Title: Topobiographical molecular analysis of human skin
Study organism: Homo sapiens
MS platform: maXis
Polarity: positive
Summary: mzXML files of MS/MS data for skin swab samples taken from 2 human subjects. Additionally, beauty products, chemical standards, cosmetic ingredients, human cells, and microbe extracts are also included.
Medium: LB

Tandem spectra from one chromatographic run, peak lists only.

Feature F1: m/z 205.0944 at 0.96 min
91.055:12
109.012:11
115.056:50
116.056:9
117.057:20
118.063:40
119.073:10
120.053:9
120.069:12
127.970:10
130.066:32
132.080:14
132.105:8
140.053:9
142.066:15
143.075:18
144.088:10
145.086:9
145.929:8
146.059:52
147.996:10
151.045:12
159.090:21
170.056:9
188.069:100
189.073:11
194.086:11
200.002:8

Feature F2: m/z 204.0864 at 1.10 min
115.057:7
117.055:8
118.066:25
119.072:6
120.066:7
121.064:6
130.064:8
132.079:7
133.081:6
134.946:8
135.031:8
142.060:11
142.968:7
143.071:12
144.080:12
145.968:7
146.059:27
158.979:6
159.090:8
159.971:7
164.939:6
182.008:8
182.935:6
188.072:100
189.069:17
192.105:7
192.160:9
194.913:5

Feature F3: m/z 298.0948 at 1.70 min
109.099:12
119.031:44
122.027:17
129.920:18
133.965:20
136.060:100
137.063:18
146.873:9
167.990:13
184.075:13
208.888:8
210.057:20
218.079:15
239.225:13
250.953:16
254.139:11
258.895:14
264.015:13
270.116:13
280.051:12
281.047:13
284.921:12

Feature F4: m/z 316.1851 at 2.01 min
102.054:14
112.014:10
116.069:100
128.106:10
132.107:10
138.965:11
148.059:10
168.034:15
171.087:11
173.128:88
174.133:12
176.148:11
183.110:11
200.145:12
201.123:54
209.133:11
220.879:10
225.986:10
229.151:10
230.155:12
232.057:10
234.987:14
236.098:10
250.976:11
277.093:12
294.065:11
313.819:10
314.136:14

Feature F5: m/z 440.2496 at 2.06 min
112.980:12
167.092:13
181.033:11
183.152:13
195.079:10
196.058:25
211.141:18
212.101:34
213.121:100
214.095:10
214.124:40
230.114:18
234.895:9
235.054:11
245.110:10
268.138:9
310.143:10
325.113:9
325.187:18
326.171:26
327.165:61
328.164:21
366.027:10
378.424:12
384.118:11
385.940:10
390.655:10
440.248:57

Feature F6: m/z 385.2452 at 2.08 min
101.107:8
120.047:8
124.993:8
129.101:35
143.056:11
171.112:19
172.122:10
183.115:9
192.877:8
213.047:8
215.137:22
221.012:9
242.185:35
251.117:8
252.171:45
264.998:11
268.086:8
268.168:9
270.181:100
271.184:8
279.219:8
297.005:8
299.101:8
300.153:8
305.045:8
369.219:9
383.242:8
385.243:28

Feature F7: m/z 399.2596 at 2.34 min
110.065:9
115.087:9
116.073:11
129.101:12
139.043:9
143.117:9
153.108:9
168.078:11
171.111:20
187.074:9
197.165:14
201.250:14
229.153:25
256.203:13
257.212:9
266.185:28
267.117:9
276.015:9
284.198:100
285.201:9
329.174:10
342.042:11
356.764:9
361.108:10
378.800:9
383.268:9
395.113:10
399.258:11

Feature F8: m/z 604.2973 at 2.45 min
119.051:14
169.134:28
217.053:14
218.094:16
227.102:23
229.118:17
233.126:24
245.116:15
260.158:15
261.122:22
262.127:14
265.970:18
286.145:15
292.137:17
304.802:16
326.170:47
327.167:15
357.212:15
364.191:15
487.783:17
489.232:65
490.237:25
491.239:18
558.292:15
577.161:15
586.237:17
589.275:15
604.295:100

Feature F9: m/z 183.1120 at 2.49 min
97.964:100
101.949:56
106.034:51
115.059:86
116.966:26
129.030:84
136.949:38
141.956:39
142.065:45
143.959:60
154.017:53
162.043:49
165.026:74
168.067:55
180.993:61

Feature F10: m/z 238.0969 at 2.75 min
105.948:28
115.919:24
119.027:31
122.974:31
135.038:27
136.003:36
140.001:24
140.991:29
141.859:33
156.031:46
165.113:24
165.978:26
171.041:40
172.026:24
172.062:28
181.089:35
185.064:59
186.063:25
190.066:37
195.961:25
197.058:28
210.063:23
213.060:30
222.095:29
224.095:24
233.106:28
238.097:100

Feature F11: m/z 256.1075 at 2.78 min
101.043:13
115.053:13
116.047:11
123.071:12
153.985:11
154.013:19
156.113:12
206.012:12
211.139:11
214.912:12
216.063:11
218.085:14
221.071:12
224.095:23
233.107:15
235.090:12
237.072:12
237.218:10
238.097:100
238.156:13
239.093:10
240.098:10
242.042:10
243.053:12
247.100:64
248.919:11
254.133:12
256.107:31

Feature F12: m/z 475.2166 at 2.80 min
116.019:9
126.055:13
151.995:8
154.042:9
159.089:9
193.029:9
197.138:10
203.817:10
217.127:8
219.082:26
220.078:10
229.153:9
236.092:11
241.059:9
245.127:9
247.074:100
248.079:24
263.104:13
268.086:9
297.077:9
311.944:9
315.140:20
332.167:13
334.166:9
360.156:12
362.160:14
374.673:9
415.772:9

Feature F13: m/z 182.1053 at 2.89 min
97.966:13
98.971:13
100.993:12
101.099:11
107.068:12
107.883:9
111.006:9
113.029:14
116.970:12
119.051:15
126.045:10
128.038:14
129.025:13
134.101:14
138.956:10
141.954:12
145.018:18
149.039:11
149.960:9
154.075:27
155.039:13
157.054:16
163.031:13
163.133:15
164.031:14
164.138:10
175.062:10
182.106:100

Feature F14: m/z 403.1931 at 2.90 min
104.849:6
157.133:6
185.010:7
185.114:100
186.115:12
187.115:5
187.965:5
192.880:5
194.247:7
194.918:6
201.098:6
219.098:6
235.106:4
239.058:11
239.093:7
241.065:5
243.998:5
250.113:6
278.114:6
290.152:5
306.029:6
318.857:5
320.670:7
331.010:9
357.226:5
366.137:5
380.101:6
395.181:6

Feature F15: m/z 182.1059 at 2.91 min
99.969:21
104.030:21
110.956:22
111.011:38
117.979:23
119.001:22
119.052:76
125.983:23
126.043:26
128.043:31
129.026:28
131.035:20
134.941:24
138.972:21
145.017:70
147.087:23
149.048:26
150.093:20
154.075:44
156.073:33
157.055:70
161.967:21
163.025:24
163.129:25
164.852:28
175.061:75
179.985:30
182.106:100

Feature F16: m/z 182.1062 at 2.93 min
97.960:51
98.898:41
99.963:46
101.093:41
101.947:27
107.064:55
111.014:52
113.037:72
125.033:66
126.045:54
131.037:62
140.960:60
140.984:52
141.961:40
142.961:45
145.023:44
159.966:54
163.029:41
163.131:54
170.064:54
173.078:56
173.987:67
175.063:100
182.105:62

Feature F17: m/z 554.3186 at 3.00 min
138.092:6
149.106:7
166.055:9
183.113:7
183.148:6
196.072:11
200.137:7
229.153:41
230.155:9
230.188:8
298.154:7
302.134:10
307.213:8
308.197:7
309.014:8
313.185:7
326.209:100
327.211:16
360.175:7
364.112:7
368.944:7
384.663:9
407.874:9
412.151:7
440.761:6
464.463:8
529.838:9
554.319:7

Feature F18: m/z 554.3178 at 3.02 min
97.032:4
101.951:5
149.077:4
165.903:5
201.124:6
202.055:4
229.110:4
229.153:31
230.150:8
265.095:5
280.184:6
303.009:5
303.959:5
309.203:4
326.207:100
326.843:4
327.209:17
329.210:5
341.190:4
382.229:4
416.218:4
437.739:5
438.251:5
447.994:5
479.482:6
480.959:4
497.557:5
527.611:4

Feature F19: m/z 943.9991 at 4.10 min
255.187:12
316.075:7
406.381:5
487.156:9
504.055:8
626.594:10
745.566:11
765.542:8
838.434:8
842.124:13
844.937:10
847.240:16
857.471:12
866.130:12
882.780:10
883.708:7
907.545:9
917.772:13
919.478:8
923.172:9
939.993:8
942.141:14
943.993:100

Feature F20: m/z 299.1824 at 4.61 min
95.955:8
144.996:9
151.033:8
159.044:10
167.048:10
198.080:8
211.217:9
213.917:5
214.063:9
223.068:7
225.108:8
228.237:8
245.230:7
254.920:9
255.130:8
256.080:5
296.204:6
297.046:9
299.183:100

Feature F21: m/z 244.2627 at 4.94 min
86.121:4
168.209:5
189.221:6
206.038:5
207.167:2
208.170:3
210.845:3
211.079:4
222.908:3
225.206:2
226.253:16
227.259:4
244.263:100

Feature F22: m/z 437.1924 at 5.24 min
202.873:7
210.842:6
222.905:6
257.866:7
259.100:6
284.150:6
291.020:10
293.870:7
297.026:5
303.117:8
307.248:5
308.235:7
310.814:6
315.301:6
316.867:7
330.800:9
336.808:9
339.872:5
358.784:7
375.312:7
389.826:5
393.356:6
396.851:5
399.148:5
416.125:5
420.050:6
435.201:6
437.194:100

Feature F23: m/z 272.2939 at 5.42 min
176.877:12
188.915:12
198.850:9
211.135:14
227.748:5
228.048:7
229.145:10
251.862:12
254.285:11
270.332:11
272.294:100

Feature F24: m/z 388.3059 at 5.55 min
149.021:13
158.826:12
206.027:13
232.924:12
288.788:12
288.863:11
299.069:11
299.257:100
300.262:37
301.257:16
309.032:12
311.077:14
329.976:11
330.959:11
331.227:11
336.102:14
338.945:12
342.819:14
344.829:11
346.808:12
347.123:11
353.918:12
355.315:13
363.084:15
367.066:14
370.795:12
371.040:12
388.305:29

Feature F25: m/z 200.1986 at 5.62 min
109.101:9
113.061:5
114.955:9
123.977:8
125.056:12
127.003:7
141.157:8
143.990:8
160.984:10
161.914:4
161.952:5
161.982:7
162.010:5
165.087:12
167.959:5
175.001:8
177.089:9
179.977:8
181.161:7
182.962:6
183.140:7
185.156:8
189.207:9
197.996:7
198.187:8
200.200:100

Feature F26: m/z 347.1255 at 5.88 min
109.062:8
126.085:7
207.081:12
224.950:9
233.933:7
236.859:9
238.881:12
248.797:13
248.847:7
251.108:11
254.819:8
259.898:6
284.807:7
288.866:10
297.897:9
308.847:9
319.084:10
327.974:11
331.136:11
344.179:11
344.312:5
347.123:100

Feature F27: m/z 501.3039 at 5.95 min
147.075:9
228.862:8
238.961:6
261.054:7
281.825:9
282.784:6
294.836:4
295.195:9
299.189:9
329.788:6
335.363:4
341.668:9
344.729:4
346.904:8
347.115:4
369.337:6
387.297:8
417.266:9
417.766:4
428.118:9
475.748:7
483.222:6
493.047:7
498.814:10
499.311:5
501.302:100

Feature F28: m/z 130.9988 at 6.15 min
91.006:54
92.024:45
92.990:68
98.975:44
99.034:57
102.030:58
102.954:45
108.958:47
110.042:46
111.015:67
112.017:58
113.010:54
113.055:40
113.936:39
113.961:100
114.102:67
114.966:49
115.996:36
120.025:40
121.003:39
121.967:52
123.016:50
126.045:71
127.054:42
128.020:50

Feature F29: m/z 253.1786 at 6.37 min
97.990:7
106.079:5
139.113:5
158.931:10
187.924:5
192.800:5
209.939:7
210.848:4
211.854:4
214.893:5
215.006:6
215.193:3
219.073:6
226.109:5
228.953:7
232.011:6
232.927:6
233.021:5
234.009:4
234.935:5
236.165:5
237.218:7
246.903:5
251.093:5
251.169:11
253.179:100

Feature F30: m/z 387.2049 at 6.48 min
109.034:11
131.001:13
177.009:9
178.020:10
181.086:10
183.948:8
267.162:100
268.166:47
285.175:89
286.177:34
287.168:11
299.234:12
303.183:55
304.184:8
305.188:10
307.168:14
321.189:15
322.193:10
325.992:9
329.197:9
341.198:36
341.698:13
342.195:21
360.211:13
362.709:10
374.181:13
377.222:9
387.202:20
